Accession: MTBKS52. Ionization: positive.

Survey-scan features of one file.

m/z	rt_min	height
672.650	15.64	2.4e1
100.963	15.64	1.3e1
620.624	15.65	3.9e1
574.544	15.65	3.6e1
565.562	15.65	3.0e1
508.499	15.65	2.8e1
553.556	15.65	2.4e1
385.368	15.65	2.2e1
701.701	15.65	1.2e1
648.651	15.66	3.7e1
496.486	15.66	3.0e1
602.575	15.66	3.0e1
633.603	15.66	2.8e1
142.995	15.66	2.6e1
666.681	15.66	2.4e1
429.413	15.66	1.6e1
514.541	15.66	1.6e1
471.252	15.66	1.3e1
137.970	15.66	9.1e0
550.541	15.67	5.1e1
141.002	15.67	4.6e1
604.589	15.67	4.3e1
565.574	15.67	3.7e1
245.893	15.67	2.8e1
595.600	15.67	2.7e1
645.633	15.67	2.2e1
555.575	15.67	2.1e1
716.713	15.67	1.9e1
549.531	15.67	1.5e1
726.707	15.67	1.1e1
217.112	15.67	9.1e0
525.531	15.68	2.6e1
680.715	15.68	2.2e1
605.606	15.68	2.0e1
696.708	15.68	1.4e1
580.593	15.69	5.4e1
622.630	15.69	5.1e1
644.619	15.69	3.1e1
572.543	15.69	1.7e1
594.608	15.69	4.8e1
620.628	15.69	4.7e1
638.668	15.69	3.8e1
591.576	15.69	2.8e1
631.626	15.69	2.5e1
704.708	15.69	1.7e1
165.995	15.69	1.7e1
554.454	15.69	1.6e1
454.450	15.69	1.2e1
112.116	15.69	9.0e0
562.552	15.70	4.9e1
614.576	15.70	3.1e1
600.556	15.70	2.6e1
686.663	15.70	2.5e1
586.537	15.70	2.2e1
663.687	15.70	2.1e1
136.030	15.70	1.4e1
560.531	15.71	3.3e1
514.552	15.71	1.6e1
708.720	15.71	1.5e1
598.666	15.71	1.5e1
928.252	15.71	1.4e1
550.549	15.72	5.7e1
616.587	15.72	3.8e1
764.446	15.72	3.5e1
787.546	15.72	1.4e1
843.546	15.72	1.2e1
113.972	15.72	1.1e1
569.457	15.72	8.1e0
763.451	15.73	4.5e1
660.651	15.73	3.3e1
635.649	15.73	2.3e1
629.589	15.73	1.6e1
468.464	15.73	1.6e1
648.654	15.74	3.7e1
595.612	15.74	3.5e1
365.280	15.74	2.3e1
665.671	15.74	2.1e1
547.505	15.74	1.3e1
534.511	15.75	3.2e1
658.629	15.75	2.2e1
548.525	15.75	5.2e1
650.663	15.75	4.7e1
596.610	15.75	4.1e1
688.684	15.75	2.8e1
678.701	15.75	2.8e1
647.641	15.75	2.6e1
652.684	15.75	2.6e1
651.653	15.75	2.5e1
532.508	15.75	1.6e1
659.644	15.75	1.6e1
710.650	15.75	1.2e1
536.534	15.76	4.2e1
413.281	15.76	2.5e1
102.129	15.76	2.2e1
715.207	15.76	2.2e1
509.507	15.76	1.5e1
536.526	15.77	5.1e1
624.644	15.77	3.7e1
676.678	15.77	2.9e1
551.531	15.77	2.1e1
586.544	15.77	1.8e1
483.481	15.77	1.7e1
601.555	15.77	1.6e1
564.562	15.78	5.3e1
610.628	15.78	3.6e1
510.514	15.78	3.3e1
577.557	15.78	3.1e1
617.589	15.78	2.5e1
523.499	15.78	2.4e1
103.960	15.78	2.2e1
471.246	15.78	1.6e1
146.989	15.79	3.8e1
356.199	15.79	2.6e1
555.577	15.79	2.5e1
535.505	15.79	2.4e1
649.645	15.79	2.3e1
584.634	15.79	1.9e1
712.697	15.79	1.0e1
742.707	15.79	1.0e1
615.571	15.80	2.3e1
411.254	15.80	1.7e1
720.738	15.80	1.3e1
562.539	15.80	5.5e1
646.631	15.80	4.2e1
537.531	15.80	2.7e1
535.517	15.80	2.1e1
492.465	15.80	1.5e1
545.505	15.80	1.5e1
245.896	15.81	2.9e1
670.641	15.81	2.3e1
103.965	15.81	2.2e1
675.664	15.81	1.9e1
494.481	15.81	1.9e1
639.174	15.81	1.0e1
602.566	15.82	4.4e1
629.595	15.82	2.0e1
682.639	15.82	1.4e1
664.676	15.83	3.9e1
527.544	15.83	2.3e1
645.608	15.83	2.2e1
573.544	15.83	1.6e1
509.490	15.83	1.4e1
576.567	15.84	4.7e1
577.567	15.84	3.5e1
273.182	15.84	1.5e1
138.981	15.84	1.3e1
337.290	15.84	9.1e0
618.611	15.85	5.2e1
628.595	15.85	2.9e1
612.645	15.85	2.3e1
556.582	15.85	2.1e1
545.498	15.85	1.1e1
286.910	15.85	9.1e0
182.968	15.86	5.4e1
588.551	15.86	3.9e1
609.607	15.86	3.4e1
603.580	15.86	2.5e1
625.663	15.86	1.8e1
471.253	15.86	1.4e1
928.251	15.86	1.2e1
604.593	15.86	5.3e1
632.619	15.86	5.2e1
582.604	15.86	4.4e1
524.521	15.86	4.3e1
581.596	15.86	2.6e1
642.596	15.86	2.6e1
512.538	15.86	2.5e1
600.566	15.86	2.3e1
102.132	15.86	2.1e1
579.576	15.87	4.2e1
602.581	15.87	3.9e1
577.559	15.87	3.3e1
565.563	15.87	3.3e1
530.472	15.87	1.1e1
554.574	15.88	4.8e1
146.984	15.88	3.8e1
546.496	15.88	3.1e1
145.961	15.88	2.8e1
182.971	15.89	4.8e1
380.218	15.89	4.3e1
223.994	15.89	3.7e1
660.649	15.89	3.0e1
506.478	15.89	1.9e1
700.692	15.89	1.9e1
673.656	15.89	1.8e1
615.600	15.89	1.8e1
684.646	15.89	1.5e1
545.484	15.89	1.3e1
573.417	15.89	8.1e0
590.578	15.90	5.2e1
644.627	15.90	4.1e1
595.615	15.90	3.8e1
510.508	15.90	3.6e1
616.591	15.90	3.4e1
623.641	15.90	2.3e1
339.360	15.90	1.8e1
456.468	15.90	1.2e1
486.512	15.90	1.1e1
143.968	15.91	4.8e1
662.661	15.91	3.1e1
273.177	15.91	2.4e1
555.578	15.91	2.4e1
339.193	15.91	2.2e1
597.615	15.91	1.7e1
699.624	15.91	1.4e1
928.279	15.91	1.4e1
136.028	15.91	1.3e1
115.970	15.91	1.3e1
519.474	15.91	1.3e1
550.537	15.91	4.7e1
618.595	15.91	4.4e1
365.116	15.91	1.8e1
571.491	15.91	1.5e1
521.499	15.91	1.2e1
585.531	15.91	9.1e0
646.637	15.92	3.9e1
141.000	15.92	3.6e1
605.584	15.92	3.2e1
658.628	15.92	3.0e1
688.679	15.92	2.4e1
611.654	15.92	2.0e1
313.282	15.92	1.1e1
567.587	15.93	4.4e1
596.625	15.93	4.3e1
583.602	15.93	2.2e1
638.666	15.94	4.4e1
661.645	15.94	2.7e1
110.023	15.94	2.5e1
623.621	15.94	2.5e1
542.569	15.94	2.2e1
653.671	15.94	2.0e1
569.595	15.94	1.9e1
511.513	15.94	1.5e1
576.563	15.95	5.0e1
636.654	15.95	4.7e1
574.544	15.95	3.6e1
591.582	15.95	3.4e1
663.685	15.95	2.6e1
186.991	15.95	2.4e1
560.519	15.95	2.4e1
142.992	15.95	1.5e1
550.547	15.96	5.0e1
704.715	15.96	2.8e1
589.563	15.96	2.6e1
659.625	15.96	2.3e1
563.549	15.96	2.2e1
693.697	15.96	1.6e1
136.032	15.96	1.1e1
526.425	15.96	9.8e0
564.555	15.97	5.5e1
635.633	15.97	2.6e1
245.888	15.97	1.9e1
547.510	15.97	1.6e1
570.500	15.97	1.5e1
101.013	15.97	1.4e1
413.290	15.97	1.4e1
617.589	15.97	2.6e1
520.495	15.97	2.4e1
715.215	15.97	2.0e1
612.570	15.97	1.8e1
500.525	15.97	1.5e1
399.336	15.97	8.1e0
526.543	15.98	4.2e1
662.671	15.98	4.0e1
581.593	15.98	3.2e1
556.590	15.98	2.2e1
648.653	15.99	4.7e1
621.631	15.99	3.8e1
141.990	15.99	3.4e1
676.685	15.99	2.5e1
686.670	15.99	2.0e1
541.552	15.99	1.5e1
748.742	15.99	9.1e0
552.555	16.00	5.4e1
650.674	16.00	3.8e1
522.509	16.00	3.3e1
665.403	16.00	3.3e1
642.603	16.00	2.6e1
521.489	16.00	2.1e1
700.685	16.00	2.0e1
537.518	16.00	2.0e1
492.451	16.00	1.4e1
616.596	16.01	2.7e1
492.279	16.01	2.4e1
511.514	16.01	1.7e1
698.673	16.02	1.7e1
716.698	16.02	1.5e1
349.287	16.02	3.5e1
674.666	16.02	3.0e1
103.961	16.02	2.4e1
389.285	16.02	2.2e1
256.162	16.02	2.0e1
184.993	16.03	4.9e1
200.169	16.03	4.8e1
590.570	16.03	4.8e1
672.649	16.03	2.8e1
663.666	16.03	2.3e1
102.100	16.03	1.1e1
616.583	16.04	3.4e1
600.561	16.04	3.3e1
591.570	16.04	3.2e1
712.696	16.04	1.7e1
715.196	16.04	1.7e1
339.356	16.04	1.1e1
638.654	16.05	3.9e1
577.554	16.05	3.4e1
551.540	16.05	2.7e1
688.671	16.05	2.5e1
466.430	16.05	2.1e1
708.748	16.05	1.4e1
468.464	16.05	1.1e1
726.708	16.05	1.0e1
588.553	16.06	4.0e1
427.343	16.06	3.9e1
690.701	16.06	3.2e1
471.382	16.06	2.8e1
631.613	16.06	2.6e1
182.197	16.06	2.1e1
681.750	16.06	9.1e0
634.635	16.07	4.8e1
596.623	16.07	4.7e1
141.964	16.07	3.8e1
579.572	16.07	3.3e1
223.995	16.07	3.1e1
617.590	16.07	2.8e1
629.578	16.07	2.2e1
484.490	16.07	1.5e1
486.510	16.07	9.6e0
602.577	16.07	3.8e1
568.589	16.08	5.5e1
602.569	16.08	4.1e1
607.602	16.08	3.6e1
523.514	16.08	2.7e1
186.991	16.08	2.2e1
541.573	16.08	1.9e1
590.579	16.09	5.0e1
624.644	16.09	3.7e1
522.517	16.09	3.5e1
609.629	16.09	3.4e1
623.635	16.09	3.0e1
702.711	16.09	2.7e1
706.713	16.09	2.3e1
495.474	16.09	1.2e1
601.557	16.10	2.4e1
715.222	16.10	1.8e1
482.471	16.10	1.5e1
142.993	16.10	1.4e1
453.797	16.10	1.1e1
563.533	16.11	2.5e1
110.026	16.11	1.5e1
113.969	16.11	1.2e1
466.445	16.11	1.2e1
604.590	16.12	4.9e1
550.541	16.12	4.7e1
553.559	16.12	3.1e1
537.532	16.12	2.7e1
655.600	16.12	1.9e1
513.521	16.12	1.6e1
518.476	16.12	1.5e1
652.679	16.13	3.1e1
560.533	16.13	3.1e1
651.670	16.13	2.5e1
575.540	16.13	2.5e1
686.664	16.13	2.4e1
215.141	16.13	1.9e1
243.891	16.13	3.6e1
631.602	16.13	2.6e1
597.625	16.13	2.4e1
103.960	16.13	2.3e1
561.512	16.13	2.2e1
241.891	16.13	1.0e1
646.638	16.14	4.3e1
607.611	16.14	3.6e1
579.588	16.14	3.2e1
492.460	16.14	1.5e1
701.683	16.14	1.2e1
719.741	16.14	1.1e1
608.626	16.15	5.2e1
634.634	16.15	4.7e1
577.554	16.15	3.0e1
564.568	16.16	5.0e1
593.589	16.16	4.7e1
539.549	16.16	2.7e1
570.615	16.16	2.7e1
145.961	16.16	2.2e1
112.519	16.16	1.6e1
618.604	16.17	5.1e1
526.540	16.17	3.9e1
588.561	16.17	3.4e1
672.649	16.17	3.4e1
555.573	16.17	2.2e1
668.681	16.17	2.1e1
521.483	16.17	1.6e1
101.511	16.17	1.0e1
301.298	16.18	4.5e1
630.606	16.18	3.7e1
140.999	16.18	3.6e1
621.628	16.18	3.4e1
228.204	16.18	3.3e1
111.522	16.18	2.5e1
